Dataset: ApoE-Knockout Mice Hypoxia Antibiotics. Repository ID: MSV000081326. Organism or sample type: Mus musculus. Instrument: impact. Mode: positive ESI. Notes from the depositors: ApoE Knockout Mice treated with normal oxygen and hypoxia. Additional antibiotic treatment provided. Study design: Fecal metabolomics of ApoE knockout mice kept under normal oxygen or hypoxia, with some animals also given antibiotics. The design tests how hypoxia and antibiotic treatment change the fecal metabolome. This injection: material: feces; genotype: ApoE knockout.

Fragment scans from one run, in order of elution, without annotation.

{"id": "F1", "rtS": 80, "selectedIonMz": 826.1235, "peak_list": [[146.0623, 203], [159.0883, 100], [177.0847, 72], [188.0716, 402], [205.0933, 70], [206.1154, 75], [540.0043, 77], [556.0492, 70], [622.0283, 999], [623.0301, 170]]}

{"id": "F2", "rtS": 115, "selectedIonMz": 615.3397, "peak_list": [[129.0665, 487], [136.0748, 506], [147.1132, 542], [201.1230, 629], [213.1590, 474], [234.1452, 999], [239.1143, 510], [240.0973, 963], [347.2292, 491], [476.2757, 478]]}

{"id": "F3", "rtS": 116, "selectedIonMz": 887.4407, "peak_list": [[200.1391, 734], [228.1336, 562], [258.1084, 566], [298.1798, 490], [339.1657, 498], [403.2319, 454], [468.2101, 966], [485.2336, 671], [885.5015, 999], [887.4407, 545]]}

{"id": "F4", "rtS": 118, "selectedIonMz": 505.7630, "peak_list": [[120.0808, 999], [199.1085, 128], [215.1397, 74], [227.1028, 87], [249.1237, 100], [258.1455, 85], [267.1484, 121], [276.1381, 87], [277.1185, 127], [373.2078, 201]]}

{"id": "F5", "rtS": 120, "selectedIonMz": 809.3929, "peak_list": [[187.1087, 526], [200.1401, 419], [213.0868, 400], [215.1382, 534], [315.1279, 383], [441.2085, 381], [481.1933, 999], [556.2341, 994], [669.3553, 402], [802.3588, 772]]}

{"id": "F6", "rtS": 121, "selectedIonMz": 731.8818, "peak_list": [[120.0806, 749], [215.1398, 175], [226.1197, 190], [267.1493, 999], [277.1190, 202], [295.1446, 579], [355.1971, 210], [357.2121, 313], [424.1853, 474], [469.2398, 183]]}

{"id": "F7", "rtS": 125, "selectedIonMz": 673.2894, "peak_list": [[136.0763, 232], [197.1317, 203], [276.1407, 198], [337.2589, 258], [343.1649, 481], [344.1720, 999], [345.1793, 200], [469.2569, 258], [548.2031, 312], [673.2865, 991]]}

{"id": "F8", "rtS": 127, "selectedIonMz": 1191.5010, "peak_list": [[337.2524, 122], [462.2667, 999], [463.2697, 293], [480.2759, 632], [481.2809, 197], [498.2866, 522], [499.2912, 151], [516.2983, 147], [1013.5770, 157], [1031.5925, 112]]}

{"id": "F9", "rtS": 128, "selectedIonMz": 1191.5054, "peak_list": [[337.2531, 149], [462.2655, 999], [463.2680, 287], [480.2775, 799], [481.2794, 293], [498.2876, 439], [499.2895, 168], [516.3022, 137], [1031.5934, 97], [1032.5758, 82]]}

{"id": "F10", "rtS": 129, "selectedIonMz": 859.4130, "peak_list": [[147.0763, 118], [226.1204, 103], [229.0934, 108], [234.1109, 119], [323.1725, 86], [452.2154, 101], [588.2586, 214], [685.3145, 999], [686.3159, 422], [687.3174, 122]]}

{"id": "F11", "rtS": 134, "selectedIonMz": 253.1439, "peak_list": [[129.0693, 158], [137.0244, 551], [152.0609, 130], [153.0698, 207], [171.0795, 226], [181.0650, 424], [199.0766, 999], [227.0700, 536], [237.0563, 326], [239.1324, 155]]}

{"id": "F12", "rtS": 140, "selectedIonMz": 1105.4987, "peak_list": [[159.0902, 319], [169.0781, 999], [788.3278, 259], [902.3820, 525], [903.3896, 252], [928.3979, 250], [929.3948, 278], [930.3724, 456], [946.3971, 252], [1105.4993, 345]]}

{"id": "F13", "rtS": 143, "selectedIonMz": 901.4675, "peak_list": [[201.1257, 999], [229.1208, 903], [233.1667, 303], [261.1587, 288], [344.1439, 920], [348.1942, 239], [429.2376, 224], [457.2292, 467], [729.3687, 256], [730.3654, 250]]}

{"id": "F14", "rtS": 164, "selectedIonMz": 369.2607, "peak_list": [[95.0878, 80], [122.0975, 85], [149.1003, 89], [161.0915, 103], [215.0898, 81], [216.1161, 83], [221.1600, 85], [308.2557, 97], [367.2397, 120], [369.2596, 999]]}

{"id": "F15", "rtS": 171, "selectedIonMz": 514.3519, "peak_list": [[110.0712, 27], [175.1522, 30], [484.3381, 61], [485.3419, 29], [496.3381, 52], [511.3116, 26], [512.3361, 819], [514.3519, 999]]}

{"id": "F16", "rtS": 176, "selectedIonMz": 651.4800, "peak_list": [[237.1566, 34], [335.2180, 359], [336.2239, 118], [337.2346, 999], [338.2371, 243], [339.2427, 36]]}

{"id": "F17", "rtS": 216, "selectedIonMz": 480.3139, "peak_list": [[107.0888, 367], [121.1000, 314], [135.1183, 225], [306.2782, 307], [308.2966, 374], [323.3156, 191], [337.2721, 584], [339.2898, 999], [478.3272, 232], [480.3163, 842]]}

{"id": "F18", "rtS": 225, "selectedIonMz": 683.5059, "peak_list": [[99.0841, 12], [109.1060, 11], [145.1104, 11], [203.1035, 11], [280.2308, 13], [355.2514, 11], [463.2749, 12], [681.4311, 15], [681.5026, 22], [683.5051, 999]]}

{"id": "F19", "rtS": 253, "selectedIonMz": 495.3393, "peak_list": [[98.9836, 510], [104.1068, 189], [124.9981, 129], [155.0109, 999], [173.0228, 155], [184.0743, 282], [229.0469, 169], [261.1818, 94], [327.2879, 119], [495.3458, 217]]}

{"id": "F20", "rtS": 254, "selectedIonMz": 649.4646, "peak_list": [[131.0877, 36], [213.0972, 43], [247.2085, 51], [319.2273, 46], [335.2219, 114], [336.2245, 62], [337.2342, 114], [355.2162, 39], [524.3987, 40], [649.4642, 999]]}

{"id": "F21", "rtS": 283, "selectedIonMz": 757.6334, "peak_list": [[141.1270, 81], [175.1496, 74], [184.0738, 999], [189.1639, 67], [203.1812, 71], [263.2367, 71], [299.2575, 298], [300.2617, 87], [423.3617, 114], [441.3703, 70]]}

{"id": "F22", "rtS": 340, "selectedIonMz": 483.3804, "peak_list": [[81.0663, 90], [133.9510, 77], [137.0619, 88], [149.1296, 86], [163.1403, 81], [200.8734, 97], [344.2218, 99], [383.3289, 90], [454.3687, 92], [483.3830, 999]]}

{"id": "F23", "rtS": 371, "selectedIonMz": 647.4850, "peak_list": [[333.2405, 146], [337.2349, 999], [338.2385, 196], [339.2440, 32], [647.4852, 235]]}

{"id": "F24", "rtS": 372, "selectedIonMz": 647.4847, "peak_list": [[333.2377, 131], [334.2458, 55], [337.2343, 999], [338.2378, 262], [349.2365, 49], [645.4650, 55], [647.4832, 179]]}

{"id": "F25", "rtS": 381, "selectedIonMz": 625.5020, "peak_list": [[393.9677, 72], [415.9786, 65], [475.9952, 66], [477.9868, 95], [540.0040, 142], [541.0118, 107], [542.0136, 42], [558.0109, 54], [622.0278, 999], [623.0311, 644]]}

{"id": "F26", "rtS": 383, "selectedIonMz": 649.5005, "peak_list": [[147.1010, 57], [177.1299, 71], [250.2549, 53], [264.2688, 151], [298.2379, 56], [335.2249, 56], [337.2351, 502], [338.2383, 142], [647.4868, 150], [649.5003, 999]]}

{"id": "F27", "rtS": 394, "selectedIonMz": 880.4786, "peak_list": [[146.9818, 98], [216.1484, 98], [284.0026, 154], [303.9762, 121], [305.9804, 999], [306.9837, 259], [577.5225, 119], [605.5441, 126], [808.5787, 128], [880.4807, 430]]}

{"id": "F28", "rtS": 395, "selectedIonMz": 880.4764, "peak_list": [[104.1008, 110], [165.0970, 87], [184.0733, 221], [303.9891, 89], [305.9828, 999], [306.9820, 172], [307.9925, 127], [432.1414, 92], [603.5464, 99], [880.4708, 237]]}

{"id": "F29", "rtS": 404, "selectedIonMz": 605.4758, "peak_list": [[123.0810, 32], [236.2373, 54], [283.3015, 29], [307.2227, 323], [308.2317, 77], [321.2406, 162], [322.2463, 35], [475.1890, 29], [586.4702, 29], [605.4745, 999]]}

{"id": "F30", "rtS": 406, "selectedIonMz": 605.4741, "peak_list": [[307.2245, 352], [308.2281, 59], [309.2267, 14], [321.2387, 203], [322.2433, 38], [605.4734, 999]]}

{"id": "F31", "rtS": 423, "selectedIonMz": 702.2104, "peak_list": [[223.0634, 653], [225.0457, 550], [281.0546, 341], [285.0108, 420], [286.0112, 277], [299.0621, 871], [303.0220, 319], [355.0697, 999], [356.0700, 366], [359.0273, 277]]}

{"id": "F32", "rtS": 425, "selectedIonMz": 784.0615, "peak_list": [[117.0918, 52], [146.9829, 47], [175.1340, 47], [184.0737, 999], [185.0757, 58], [233.1732, 43], [389.2440, 38], [505.3322, 36], [597.4756, 34], [599.4941, 45]]}

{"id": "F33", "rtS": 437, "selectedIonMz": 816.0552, "peak_list": [[117.0851, 163], [175.1338, 161], [233.1784, 131], [389.2577, 119], [505.3259, 205], [563.3809, 165], [564.3787, 121], [622.4163, 163], [814.5468, 281], [816.0579, 999]]}

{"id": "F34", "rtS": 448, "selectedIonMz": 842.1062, "peak_list": [[99.0795, 513], [117.0905, 916], [137.1107, 513], [175.1315, 902], [233.1699, 444], [389.2447, 624], [505.3303, 555], [563.3872, 611], [621.4148, 999], [679.4677, 749]]}

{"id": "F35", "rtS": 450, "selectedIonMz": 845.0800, "peak_list": [[115.0760, 175], [175.1351, 148], [331.2101, 188], [447.2841, 386], [448.2984, 168], [505.3309, 193], [563.3751, 308], [621.4302, 275], [737.5043, 198], [845.0876, 999]]}

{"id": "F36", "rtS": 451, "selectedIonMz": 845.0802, "peak_list": [[117.0923, 166], [313.1982, 133], [331.2105, 164], [371.2339, 147], [447.2908, 176], [505.3318, 250], [621.4170, 231], [680.4655, 133], [738.5189, 145], [845.0794, 999]]}

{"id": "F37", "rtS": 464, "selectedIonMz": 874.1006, "peak_list": [[117.1170, 130], [157.1105, 150], [226.9482, 150], [447.2899, 150], [505.3307, 139], [563.3734, 130], [564.3824, 147], [621.4122, 239], [737.5024, 130], [874.1017, 999]]}

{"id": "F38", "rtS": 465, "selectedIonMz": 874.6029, "peak_list": [[117.0895, 323], [233.1750, 267], [389.2486, 361], [447.2911, 163], [505.3311, 305], [506.3340, 208], [563.3826, 319], [621.4155, 222], [795.5436, 187], [874.6056, 999]]}
